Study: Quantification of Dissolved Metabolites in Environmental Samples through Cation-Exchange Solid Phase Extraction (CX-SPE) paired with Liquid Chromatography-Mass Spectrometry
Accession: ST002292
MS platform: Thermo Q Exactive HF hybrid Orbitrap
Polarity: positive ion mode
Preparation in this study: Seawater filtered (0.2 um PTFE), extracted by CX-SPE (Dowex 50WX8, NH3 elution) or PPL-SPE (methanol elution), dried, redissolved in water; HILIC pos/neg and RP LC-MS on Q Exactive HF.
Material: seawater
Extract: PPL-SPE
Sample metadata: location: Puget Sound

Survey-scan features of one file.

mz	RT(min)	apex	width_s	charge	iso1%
165.076	4.30	3.6e4	24	-	-
188.038	4.30	2.5e4	13	-	-
252.123	4.30	2.3e4	43	-	-
141.113	4.30	2.2e4	18	-	-
193.159	4.30	1.9e4	11	-	-
182.102	4.32	3.4e4	35	-	-
218.211	4.32	2.3e4	7	-	-
255.207	4.32	2.3e4	6	-	-
464.993	4.32	2.0e4	11	-	-
386.181	4.32	1.9e4	6	-	-
119.086	4.32	1.8e4	9	-	-
162.055	4.33	3.5e4	32	-	-
210.134	4.33	3.0e4	22	-	-
366.211	4.33	2.9e4	28	-	-
314.179	4.33	2.9e4	84	-	-
168.113	4.33	2.2e4	39	-	-
177.113	4.33	2.2e4	15	-	-
406.057	4.33	2.0e4	8	-	-
493.327	4.33	1.9e4	7	-	-
144.927	4.33	1.9e4	10	-	-
296.161	4.35	3.0e4	21	-	-
235.913	4.35	1.9e4	8	-	-
154.123	4.35	1.9e4	11	-	-
154.050	4.37	2.2e4	18	-	-
100.051	4.37	2.1e4	7	-	-
312.041	4.37	2.1e4	7	-	-
132.056	4.38	1.9e4	12	-	-
150.055	4.38	1.9e4	21	-	-
105.070	4.40	2.0e4	6	-	-
430.019	4.40	1.9e4	9	-	-
251.103	4.41	1.8e4	19	-	-
224.100	4.43	2.4e4	13	-	-
240.123	4.44	2.1e4	33	-	-
130.061	4.44	2.1e4	20	-	-
93.034	4.46	2.8e4	309	-	-
157.142	4.46	2.5e4	17	-	-
512.503	4.46	2.5e4	72	-	-
391.190	4.46	2.3e4	27	-	-
202.216	4.46	2.1e4	11	-	-
123.041	4.46	2.0e4	30	-	-
78.956	4.46	1.9e4	10	-	-
229.199	4.48	3.1e4	224	-	-
325.139	4.48	2.5e4	22	-	-
173.092	4.48	2.0e4	15	-	-
150.112	4.48	2.0e4	17	-	-
439.211	4.48	1.9e4	12	-	-
141.066	4.48	1.9e4	14	-	-
615.261	4.49	2.4e4	46	-	-
279.159	4.49	2.0e4	10	-	-
384.156	4.51	4.9e4	37	-	-
297.049	4.51	2.9e4	154	-	-
294.206	4.51	2.1e4	7	-	-
156.138	4.52	2.0e5	27	-	-
87.092	4.52	1.3e5	4	-	-
354.336	4.52	2.3e4	8	-	-
331.201	4.52	2.3e4	29	-	-
89.060	4.52	2.2e4	37	-	-
108.056	4.52	2.1e4	10	-	-
464.172	4.54	2.9e4	18	-	-
216.095	4.54	2.8e4	35	-	-
119.086	4.54	1.9e4	8	-	-
100.087	4.54	1.8e4	11	-	-
399.347	4.55	2.2e4	27	-	-
382.200	4.55	2.2e4	13	-	-
210.185	4.55	2.1e4	42	-	-
178.986	4.55	2.0e4	13	-	-
222.149	4.55	1.8e4	11	-	-
83.050	4.57	3.0e4	23	-	-
265.118	4.57	2.1e4	9	-	-
318.300	4.57	2.1e4	11	-	-
145.097	4.57	1.9e4	15	-	-
277.155	4.57	1.8e4	13	-	-
120.056	4.58	2.7e4	28	-	-
299.160	4.58	2.3e4	19	-	-
289.176	4.58	2.2e4	19	-	-
67.030	4.58	2.1e4	16	-	-
85.040	4.58	2.0e4	11	-	-
405.135	4.60	3.8e4	37	-	-
410.182	4.60	2.4e4	43	-	-
108.081	4.60	2.2e4	37	-	-
245.113	4.60	1.9e4	12	-	-
392.191	4.60	1.9e4	12	-	-
204.124	4.60	1.8e4	14	-	-
297.160	4.62	3.5e4	271	-	-
382.150	4.62	2.7e4	33	-	-
130.061	4.62	2.4e4	13	-	-
192.102	4.62	1.9e4	8	-	-
245.026	4.63	2.8e4	9	-	-
164.107	4.63	2.5e4	206	-	-
115.123	4.63	2.3e4	29	-	-
381.109	4.63	2.3e4	6	-	-
242.284	4.63	2.1e4	28	-	-
165.139	4.63	1.9e4	14	-	-
238.093	4.65	5.3e4	26	-	-
180.109	4.65	3.7e4	12	-	-
68.050	4.65	2.9e4	98	-	-
366.211	4.65	2.7e4	41	-	-
243.134	4.65	2.2e4	62	-	-
283.129	4.65	2.0e4	8	-	-
212.164	4.65	1.8e4	8	-	-
91.042	4.66	2.5e4	64	-	-
107.967	4.66	2.2e4	11	-	-
310.310	4.66	2.0e4	9	-	-
100.040	4.66	1.8e4	12	-	-
164.118	4.66	1.8e4	10	-	-
179.035	4.69	2.4e4	52	-	-
135.067	4.71	2.5e4	20	-	-
319.055	4.73	3.5e4	20	-	-
438.193	4.73	3.1e4	25	-	-
149.060	4.73	2.4e4	142	-	-
308.186	4.73	2.3e4	17	-	-
151.033	4.74	2.5e4	87	-	-
200.128	4.74	1.9e4	15	-	-
127.050	4.76	2.4e4	22	-	-
180.088	4.77	6.5e4	23	-	-
120.102	4.77	3.2e4	14	-	-
179.118	4.77	3.0e4	106	-	-
123.041	4.77	1.8e4	9	-	-
181.102	4.79	3.6e4	18	-	-
512.504	4.79	2.7e4	86	-	-
391.190	4.79	2.3e4	38	-	-
172.133	4.79	2.3e4	58	-	-
170.060	4.79	2.2e4	11	-	-
132.056	4.79	2.1e4	15	-	-
355.102	4.79	2.1e4	26	-	-
180.113	4.79	2.0e4	45	-	-
134.118	4.79	1.9e4	18	-	-
195.076	4.80	2.9e4	69	-	-
261.121	4.80	2.3e4	54	-	-
135.044	4.82	2.0e4	16	-	-
156.065	4.82	2.0e4	9	-	-
134.090	4.82	1.9e4	8	-	-
166.080	4.83	1.8e5	35	-	-
444.380	4.83	1.6e5	378	-	-
246.243	4.83	4.5e4	297	-	-
410.374	4.83	2.4e4	8	-	-
211.295	4.83	2.3e4	8	-	-
381.109	4.83	2.2e4	20	-	-
223.108	4.83	2.2e4	28	-	-
331.201	4.83	2.2e4	24	-	-
241.003	4.83	1.9e4	11	-	-
84.081	4.85	3.8e4	21	-	-
493.327	4.85	2.0e4	22	-	-
382.200	4.85	1.9e4	6	-	-
135.097	4.87	7.9e4	27	-	-
103.055	4.87	6.7e4	16	-	-
224.128	4.88	2.0e4	14	-	-
274.274	4.90	2.0e5	499	-	-
268.104	4.90	8.5e4	27	-	-
140.071	4.90	6.6e4	24	-	-
126.078	4.90	3.9e4	44	-	-
152.107	4.90	2.0e4	6	-	-
256.264	4.90	1.8e4	15	-	-
273.089	4.91	7.0e4	24	-	-
251.991	4.91	6.5e4	283	-	-
411.260	4.91	2.5e4	86	-	-
279.159	4.91	2.1e4	20	-	-
302.138	4.93	2.5e4	33	-	-
247.166	4.93	2.2e4	59	-	-
506.040	4.93	2.2e4	33	-	-
245.113	4.93	2.0e4	7	-	-
123.041	4.93	2.0e4	8	-	-
150.091	4.93	1.8e4	24	-	-
244.133	4.94	2.6e4	176	-	-
163.087	4.94	2.1e4	33	-	-
128.131	4.96	1.8e5	17	-	-
400.244	4.96	1.7e5	288	-	-
197.092	4.96	3.1e4	73	-	-
245.079	4.96	2.7e4	149	-	-
214.127	4.96	2.5e4	35	-	-
354.337	4.96	2.1e4	24	-	-
279.134	4.96	1.9e4	17	-	-
432.238	4.97	5.4e4	131	-	-
217.107	4.97	2.3e4	37	-	-
383.133	4.97	2.2e4	11	-	-
421.048	4.97	2.0e4	7	-	-
708.512	4.97	1.9e4	6	-	-
695.145	4.97	1.9e4	7	-	-
173.130	4.99	2.8e4	9	-	-
267.134	4.99	1.9e4	11	-	-
141.047	5.01	3.1e4	21	-	-
244.118	5.01	2.3e4	43	-	-
298.176	5.01	1.8e4	11	-	-
385.197	5.01	1.8e4	6	-	-
127.125	5.02	4.3e4	17	-	-
226.211	5.02	2.3e4	82	-	-
335.159	5.04	2.5e4	12	-	-
221.129	5.04	2.1e4	29	-	-
352.321	5.04	1.9e4	8	-	-
261.160	5.05	1.8e4	9	-	-
283.165	5.05	1.8e4	13	-	-
151.091	5.07	2.7e4	35	-	-
151.062	5.07	2.4e4	17	-	-
110.097	5.07	2.3e4	21	-	-
421.234	5.07	2.2e4	23	-	-
182.118	5.07	2.0e4	17	-	-
176.092	5.08	7.2e4	30	-	-
304.176	5.08	2.0e4	6	-	-
294.134	5.10	2.5e4	14	-	-
194.129	5.10	2.4e4	52	-	-
140.107	5.10	1.9e4	28	-	-
82.945	5.10	1.8e4	9	-	-
96.045	5.12	1.4e5	23	-	-
152.071	5.12	4.4e4	29	-	-
255.207	5.12	2.2e4	71	-	-
170.081	5.13	6.9e4	21	-	-
224.100	5.13	3.2e4	171	-	-
89.060	5.13	2.1e4	17	-	-
663.453	5.15	2.6e4	172	-	-
150.112	5.15	2.1e4	51	-	-
178.058	5.16	3.5e4	225	-	-
354.051	5.18	2.5e4	141	-	-
113.108	5.20	1.9e5	4	-	-
129.102	5.20	1.1e5	4	-	-
151.098	5.20	9.4e4	4	-	-
154.098	5.20	9.3e4	6	-	-
99.092	5.20	8.8e4	4	-	-
137.082	5.20	8.6e4	6	-	-
168.113	5.20	7.5e4	5	-	-
139.098	5.20	7.4e4	7	-	-
100.087	5.20	6.1e4	7	-	-
140.118	5.20	5.6e4	7	-	-
117.103	5.20	4.5e4	5	-	-
164.093	5.20	4.1e4	20	-	-
207.124	5.20	3.7e4	47	-	-
204.124	5.20	3.6e4	10	-	-
108.056	5.20	3.5e4	21	-	-
141.102	5.20	3.4e4	7	-	-
381.110	5.20	3.4e4	44	-	-
177.113	5.20	3.1e4	27	-	-
410.375	5.20	3.0e4	17	-	-
131.082	5.20	3.0e4	36	-	-
164.118	5.20	2.7e4	7	-	-
164.082	5.20	2.7e4	10	-	-
145.097	5.20	2.7e4	12	-	-
354.336	5.20	2.6e4	24	-	-
167.082	5.20	2.5e4	11	-	-
216.124	5.20	2.4e4	9	-	-
188.092	5.20	2.3e4	5	-	-
289.140	5.20	1.9e4	7	-	-
294.207	5.20	1.9e4	5	-	-
108.081	5.20	1.9e4	11	-	-
96.056	5.21	7.7e4	16	-	-
120.056	5.21	6.3e4	15	-	-
136.022	5.21	5.5e4	214	-	-
133.063	5.21	4.6e4	322	-	-
484.058	5.21	3.4e4	210	-	-
220.169	5.21	2.2e4	53	-	-
132.056	5.21	2.1e4	18	-	-
127.062	5.21	1.9e4	22	-	-
112.062	5.23	9.4e4	12	-	-
106.065	5.23	3.0e4	19	-	-
540.535	5.23	2.7e4	66	-	-
91.042	5.23	2.4e4	97	-	-
158.096	5.23	2.3e4	54	-	-
134.097	5.23	2.1e4	21	-	-
105.070	5.23	2.1e4	23	-	-
236.128	5.23	2.0e4	57	-	-
168.066	5.23	1.9e4	11	-	-
105.034	5.23	1.9e4	17	-	-
506.205	5.26	2.9e4	72	-	-
302.138	5.26	2.6e4	49	-	-
406.057	5.26	2.0e4	14	-	-
318.155	5.26	1.9e4	15	-	-
536.165	5.28	2.0e4	12	-	-
187.058	5.29	3.3e4	14	-	-
240.232	5.29	1.8e4	9	-	-
474.269	5.31	4.5e4	299	-	-
165.076	5.31	4.4e4	18	-	-
313.143	5.31	2.7e4	34	-	-
135.067	5.31	2.2e4	31	-	-
383.133	5.31	2.1e4	8	-	-
115.123	5.31	2.0e4	33	-	-
292.014	5.32	6.4e4	256	-	-
182.102	5.32	5.0e4	16	-	-
279.159	5.32	2.5e4	46	-	-
151.033	5.32	2.5e4	94	-	-
216.095	5.32	2.3e4	47	-	-
256.264	5.32	2.3e4	39	-	-
113.060	5.32	2.2e4	63	-	-
388.196	5.32	2.2e4	6	-	-
210.185	5.32	2.2e4	90	-	-
155.082	5.32	2.0e4	14	-	-
126.055	5.32	2.0e4	26	-	-
439.211	5.32	1.9e4	12	-	-
268.014	5.34	1.6e5	335	-	-
243.149	5.34	3.1e4	197	-	-
167.082	5.34	2.6e4	34	-	-
85.040	5.34	1.9e4	14	-	-
279.134	5.34	1.9e4	9	-	-
119.086	5.34	1.8e4	29	-	-
141.102	5.34	1.8e4	11	-	-
210.134	5.36	2.7e4	18	-	-
251.985	5.36	2.2e4	135	-	-
254.139	5.37	1.8e4	23	-	-
434.039	5.37	1.8e4	10	-	-
680.480	5.39	3.2e4	243	-	-
240.142	5.39	2.3e4	81	-	-
371.327	5.39	2.0e4	13	-	-
369.102	5.39	1.9e4	14	-	-
382.201	5.40	2.3e4	38	-	-
98.097	5.42	3.2e4	70	-	-
89.060	5.42	2.2e4	19	-	-
164.082	5.42	1.8e4	9	-	-
168.077	5.43	1.9e4	10	-	-
198.112	5.43	1.8e4	45	-	-
164.093	5.43	1.8e4	12	-	-
314.179	5.45	2.7e4	85	-	-
211.108	5.45	2.3e4	40	-	-
140.143	5.45	2.1e4	20	-	-
421.234	5.45	1.9e4	10	-	-
371.229	5.45	1.8e4	18	-	-
195.088	5.47	2.5e4	87	-	-
114.055	5.47	2.4e4	11	-	-
144.927	5.47	1.9e4	14	-	-
127.050	5.48	1.8e4	32	-	-
100.087	5.51	2.1e4	13	-	-
155.087	5.51	2.0e4	11	-	-
123.041	5.51	1.9e4	33	-	-
140.986	5.51	1.8e4	20	-	-
99.081	5.53	2.5e4	15	-	-
179.035	5.53	2.4e4	16	-	-
105.034	5.53	1.8e4	10	-	-
355.102	5.53	1.8e4	14	-	-
163.087	5.53	1.8e4	6	-	-
424.140	5.55	7.8e4	17	-	-
132.056	5.55	2.1e4	34	-	-
318.300	5.56	2.2e4	88	-	-
312.041	5.56	1.9e4	9	-	-
245.150	5.56	1.8e4	25	-	-
298.176	5.56	1.8e4	27	-	-
109.102	5.58	2.7e4	121	-	-
225.123	5.58	2.2e4	45	-	-
152.118	5.58	2.1e4	16	-	-
237.123	5.58	1.9e4	11	-	-
180.160	5.59	2.6e4	157	-	-
339.264	5.59	2.1e4	29	-	-
178.986	5.59	2.0e4	12	-	-
117.111	5.61	3.3e4	18	-	-
136.994	5.61	2.4e4	31	-	-
399.972	5.61	2.3e4	31	-	-
406.223	5.61	2.0e4	15	-	-
370.234	5.61	1.8e4	19	-	-
312.276	5.64	4.6e4	244	-	-
227.183	5.64	4.5e4	51	-	-
331.201	5.64	3.2e4	38	-	-
371.327	5.64	2.3e4	10	-	-
257.165	5.64	2.1e4	15	-	-
105.070	5.64	1.9e4	11	-	-
282.191	5.64	1.9e4	21	-	-
388.196	5.69	2.5e4	15	-	-
473.265	5.70	1.6e5	402	-	-
302.244	5.70	4.8e4	266	-	-
406.204	5.70	3.0e4	36	-	-
179.035	5.70	2.1e4	12	-	-
82.945	5.70	2.0e4	15	-	-
127.073	5.72	1.0e5	5	-	-
166.072	5.72	5.7e4	38	-	-
401.248	5.72	4.1e4	227	-	-
506.040	5.72	2.5e4	39	-	-
399.347	5.72	2.3e4	10	-	-
371.229	5.72	2.0e4	7	-	-
217.107	5.72	1.9e4	11	-	-
126.077	5.74	3.4e4	21	-	-
288.144	5.74	2.5e4	16	-	-
179.064	5.74	1.8e4	6	-	-
115.123	5.75	2.0e4	14	-	-
146.118	5.77	4.9e4	36	-	-
177.113	5.78	2.3e4	14	-	-
540.535	5.81	2.4e4	32	-	-
247.166	5.83	2.5e4	9	-	-
155.082	5.83	1.9e4	25	-	-
100.051	5.83	1.9e4	26	-	-
310.310	5.83	1.8e4	8	-	-
208.170	5.85	2.9e4	270	-	-
130.061	5.85	1.9e4	19	-	-
115.050	5.85	1.8e4	7	-	-
135.044	5.85	1.8e4	8	-	-
255.207	5.85	1.8e4	14	-	-
370.186	5.86	2.5e4	113	-	-
245.095	5.86	2.4e4	44	-	-
339.264	5.86	1.8e4	14	-	-
214.180	5.86	1.8e4	17	-	-
288.144	5.89	2.2e4	14	-	-
259.166	5.89	1.9e4	9	-	-
212.164	5.91	2.5e4	14	-	-
280.154	5.91	2.1e4	8	-	-
179.035	5.91	2.1e4	11	-	-
283.165	5.91	2.0e4	59	-	-
343.295	5.92	5.8e4	302	-	-
294.134	5.92	2.0e4	51	-	-
493.327	5.94	2.3e4	37	-	-
141.102	5.94	2.2e4	16	-	-
82.945	5.94	1.9e4	10	-	-
315.158	5.94	1.9e4	15	-	-
721.507	5.95	6.6e4	306	-	-
313.143	5.95	2.7e4	60	-	-
388.196	5.95	2.1e4	17	-	-
82.066	5.95	2.0e4	18	-	-
134.118	5.97	2.0e4	20	-	-
